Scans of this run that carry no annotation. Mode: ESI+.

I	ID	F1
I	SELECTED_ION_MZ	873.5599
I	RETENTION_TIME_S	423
peak_mz   INTENSITY
===================
272.2185  2
285.2281  2
497.2864  1
617.3157  6
618.3145  3
631.3300  5
645.3453  5
646.3569  2
659.3680  3
661.3807  1
873.5580  100

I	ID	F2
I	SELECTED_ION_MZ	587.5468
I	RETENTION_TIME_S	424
peak_mz   INTENSITY
===================
255.2142  3
558.0146  10
585.4306  5
585.4792  2
587.5478  100

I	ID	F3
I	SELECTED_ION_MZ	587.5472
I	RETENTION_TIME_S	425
peak_mz   INTENSITY
===================
255.2166  3
311.2760  2
351.9599  2
393.9613  2
441.2964  2
473.4376  2
558.0123  13
585.4343  4
586.0462  5
587.5480  100

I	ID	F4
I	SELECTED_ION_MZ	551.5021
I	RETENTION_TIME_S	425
peak_mz   INTENSITY
===================
95.0541   48
229.1385  45
282.2688  72
283.2495  24
296.2420  26
298.2637  26
298.3351  25
551.5011  100

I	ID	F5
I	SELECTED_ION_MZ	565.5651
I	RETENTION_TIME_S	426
peak_mz   INTENSITY
===================
281.2809  17
282.2649  100
283.2672  17
299.2923  17
309.3137  13
310.2986  97
311.3020  26
327.3255  15
328.3249  4

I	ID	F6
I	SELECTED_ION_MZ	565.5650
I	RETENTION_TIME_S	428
peak_mz   INTENSITY
===================
281.2803  14
282.2659  91
283.2693  22
299.2924  15
309.3144  15
310.2992  100
311.3018  25
327.3257  15
565.5634  5

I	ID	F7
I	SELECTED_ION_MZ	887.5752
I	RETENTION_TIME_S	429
peak_mz   INTENSITY
===================
194.9798  3
285.2288  2
299.2467  2
523.4678  2
524.4740  3
551.4987  2
631.3295  4
632.3510  2
645.3474  7
659.3713  2
887.5765  100

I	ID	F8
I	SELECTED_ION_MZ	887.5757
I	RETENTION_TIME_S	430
peak_mz   INTENSITY
===================
194.9832  3
300.2488  1
314.2708  1
523.4658  1
524.4703  1
631.3292  6
632.3442  1
645.3522  4
659.3716  3
673.3616  1
717.4646  3
887.5773  100

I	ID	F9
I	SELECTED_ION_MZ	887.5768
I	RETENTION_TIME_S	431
peak_mz   INTENSITY
===================
194.9816  2
285.2262  1
313.2586  1
314.2630  1
523.4726  1
524.4737  2
617.3154  1
631.3265  4
632.3287  2
645.3464  3
646.3412  1
659.3679  4
660.3640  1
717.4691  1
718.4754  1
887.5765  100

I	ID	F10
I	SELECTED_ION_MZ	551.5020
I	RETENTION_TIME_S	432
peak_mz   INTENSITY
===================
95.0552   41
97.0667   38
123.0890  36
282.2675  46
295.2646  32
296.2432  54
298.3330  46
549.3404  32
551.5030  100

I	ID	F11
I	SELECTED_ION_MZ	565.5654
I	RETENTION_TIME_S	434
peak_mz   INTENSITY
===================
281.2819  14
282.2657  94
283.2685  21
299.2928  16
309.3142  15
310.2985  100
311.3012  24
327.3254  15

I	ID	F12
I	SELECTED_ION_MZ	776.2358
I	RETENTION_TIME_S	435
peak_mz   INTENSITY
===================
73.0108   5
149.0202  5
167.0322  8
223.0455  29
224.0470  6
225.0260  13
266.9828  4
281.0365  13
284.9958  25
285.9977  6
297.0696  6
299.0493  43
300.0507  15
301.0449  8
341.0074  9
355.0601  100
356.0609  37
357.0596  19
358.0599  4
359.0186  36
360.0177  14
361.0163  9
371.0911  21
372.0927  8
373.0843  6
429.0825  13
430.0836  9
431.0806  4

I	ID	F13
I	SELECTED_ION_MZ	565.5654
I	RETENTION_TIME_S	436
peak_mz   INTENSITY
===================
281.2813  17
282.2653  96
283.2684  25
299.2935  14
300.2950  5
309.3141  17
310.2988  100
311.3017  25
327.3254  18
328.3287  5

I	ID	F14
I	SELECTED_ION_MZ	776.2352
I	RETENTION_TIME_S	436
peak_mz   INTENSITY
===================
73.0118   9
149.0200  7
167.0321  11
223.0455  39
224.0468  10
225.0267  18
281.0382  18
284.9959  29
285.9974  8
297.0705  7
299.0493  62
300.0491  14
301.0458  11
341.0087  12
355.0599  100
356.0602  40
357.0568  23
359.0188  46
360.0200  17
361.0198  11
371.0915  30
372.0936  11
373.0749  8
415.0304  7
429.0798  21
430.0826  7
431.0767  8
445.1138  8

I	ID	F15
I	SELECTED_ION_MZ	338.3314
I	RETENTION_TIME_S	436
peak_mz   INTENSITY
===================
83.0519   48
88.0431   100
95.0521   38
97.0688   25
102.0604  71
121.0729  46
135.0910  31
256.2466  58
338.3291  31

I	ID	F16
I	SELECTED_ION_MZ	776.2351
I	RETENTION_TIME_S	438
peak_mz   INTENSITY
===================
73.0110   6
149.0205  7
167.0340  7
223.0446  33
224.0464  7
225.0252  9
266.9837  6
281.0365  9
284.9954  26
285.9940  8
297.0713  5
299.0487  42
300.0504  14
301.0461  7
303.0090  8
341.0078  11
355.0595  100
356.0605  26
357.0584  21
359.0189  43
360.0157  9
361.0155  5
371.0904  21
372.0906  8
373.0715  7
429.0847  12
430.0804  10
445.1151  5

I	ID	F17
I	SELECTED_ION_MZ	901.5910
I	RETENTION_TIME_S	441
peak_mz   INTENSITY
===================
137.1067  1
313.2568  1
314.2690  1
365.0951  1
523.4763  1
538.4861  1
617.3141  2
645.3442  7
646.3521  4
647.3553  1
659.3632  4
660.3711  1
687.4062  1
899.5872  1
901.5908  100

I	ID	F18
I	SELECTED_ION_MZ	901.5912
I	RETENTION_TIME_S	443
peak_mz   INTENSITY
===================
127.0137  1
194.9833  1
299.2450  1
300.2527  1
313.2638  1
314.2671  1
538.4890  3
539.4971  1
617.3119  2
645.3450  7
646.3546  2
659.3598  3
660.3657  1
687.3961  1
901.5909  100

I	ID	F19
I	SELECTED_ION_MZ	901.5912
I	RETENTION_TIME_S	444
peak_mz   INTENSITY
===================
194.9854  1
365.0947  2
617.3121  2
631.3170  2
645.3463  6
646.3476  2
659.3618  2
687.3922  1
735.4983  1
739.4734  2
901.5904  100

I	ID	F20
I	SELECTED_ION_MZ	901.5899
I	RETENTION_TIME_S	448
peak_mz   INTENSITY
===================
190.8840  1
194.9790  2
299.2436  3
631.3359  2
645.3458  8
646.3480  4
647.3432  2
659.3678  3
731.4761  2
901.5908  100

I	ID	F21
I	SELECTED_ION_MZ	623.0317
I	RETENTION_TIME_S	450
peak_mz   INTENSITY
===================
125.9633  4
269.9230  5
287.9331  5
289.9300  9
290.9142  5
291.9268  4
309.9409  4
311.9347  4
329.9478  5
331.9423  15
333.9388  5
351.9505  12
353.9467  5
373.9555  5
393.9630  27
395.9609  5
413.9692  16
415.9661  15
455.9833  21
457.9780  7
475.9900  27
477.9844  42
478.9815  5
540.0042  100
541.0062  12
558.0151  34
559.0179  4
623.0315  80

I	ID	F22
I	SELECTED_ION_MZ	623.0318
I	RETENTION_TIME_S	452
peak_mz   INTENSITY
===================
125.9642  5
269.9221  5
287.9348  4
289.9303  8
329.9476  5
331.9430  14
333.9395  4
351.9496  13
353.9461  6
391.9661  4
393.9626  26
413.9707  16
415.9664  15
455.9832  23
457.9779  7
475.9898  26
477.9849  42
478.9820  5
540.0038  100
541.0056  10
558.0142  33
623.0312  78

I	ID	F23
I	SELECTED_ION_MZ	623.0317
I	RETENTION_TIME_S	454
peak_mz   INTENSITY
===================
125.9639  4
269.9228  5
287.9339  5
289.9297  8
290.9151  5
291.9261  5
329.9464  5
331.9427  13
333.9382  5
351.9497  9
352.9333  4
353.9460  6
373.9552  4
393.9633  26
413.9698  17
415.9657  14
455.9828  20
457.9791  8
475.9889  21
477.9857  41
540.0038  100
541.0085  9
558.0156  33
623.0316  81

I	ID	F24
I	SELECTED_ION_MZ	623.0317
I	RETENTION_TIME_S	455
peak_mz   INTENSITY
===================
125.9637  4
269.9212  5
287.9342  5
289.9305  9
290.9142  5
291.9261  4
311.9337  4
329.9479  6
331.9436  13
333.9383  5
351.9503  9
353.9472  6
373.9552  4
391.9689  4
393.9623  27
395.9579  4
413.9705  18
415.9654  14
455.9817  20
457.9786  7
475.9891  24
477.9862  38
540.0039  100
541.0056  9
558.0156  34
623.0311  77

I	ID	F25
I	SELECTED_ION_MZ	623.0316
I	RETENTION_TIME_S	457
peak_mz   INTENSITY
===================
269.9221  5
287.9344  5
289.9298  7
290.9161  4
291.9263  4
311.9350  4
329.9477  5
331.9440  12
333.9400  5
351.9516  9
353.9456  4
373.9540  4
393.9633  25
395.9588  5
413.9700  16
415.9659  14
455.9822  20
457.9768  6
475.9901  23
477.9853  39
540.0037  100
541.0054  8
558.0148  32
623.0320  83

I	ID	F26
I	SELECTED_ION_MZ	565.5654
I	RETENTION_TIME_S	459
peak_mz   INTENSITY
===================
281.2794  15
282.2662  100
283.2703  17
284.2792  4
299.2892  14
300.2949  5
309.3138  26
310.2986  98
311.2996  26
312.3123  5
327.3261  12

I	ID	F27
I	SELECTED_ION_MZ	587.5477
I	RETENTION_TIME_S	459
peak_mz   INTENSITY
===================
393.9728  4
475.9961  3
558.0142  16
586.0453  5
587.5453  100

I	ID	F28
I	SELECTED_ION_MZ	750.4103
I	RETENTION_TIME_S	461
peak_mz   INTENSITY
===================
709.3820  100
710.3885  41
711.3830  51
712.3873  19
713.3867  5

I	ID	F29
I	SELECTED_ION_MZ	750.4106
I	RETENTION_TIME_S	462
peak_mz   INTENSITY
===================
124.0600  6
709.3824  100
710.3876  52
711.3831  58
712.3832  21

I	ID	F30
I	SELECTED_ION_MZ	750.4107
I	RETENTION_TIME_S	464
peak_mz   INTENSITY
===================
124.0569  6
569.3185  4
709.3810  100
710.3865  55
711.3831  66
712.3856  25

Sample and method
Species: Staphylococcus sp.
Instrument: impact HD
Study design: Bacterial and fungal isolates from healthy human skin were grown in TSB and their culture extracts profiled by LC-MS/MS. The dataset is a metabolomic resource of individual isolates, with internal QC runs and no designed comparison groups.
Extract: SPE HLB, 100% MeOH elution
Setting: human skin isolate
Material: culture extract of skin isolate
Medium: TSB
Data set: Human Skin Microbiome Isolates
Keywords: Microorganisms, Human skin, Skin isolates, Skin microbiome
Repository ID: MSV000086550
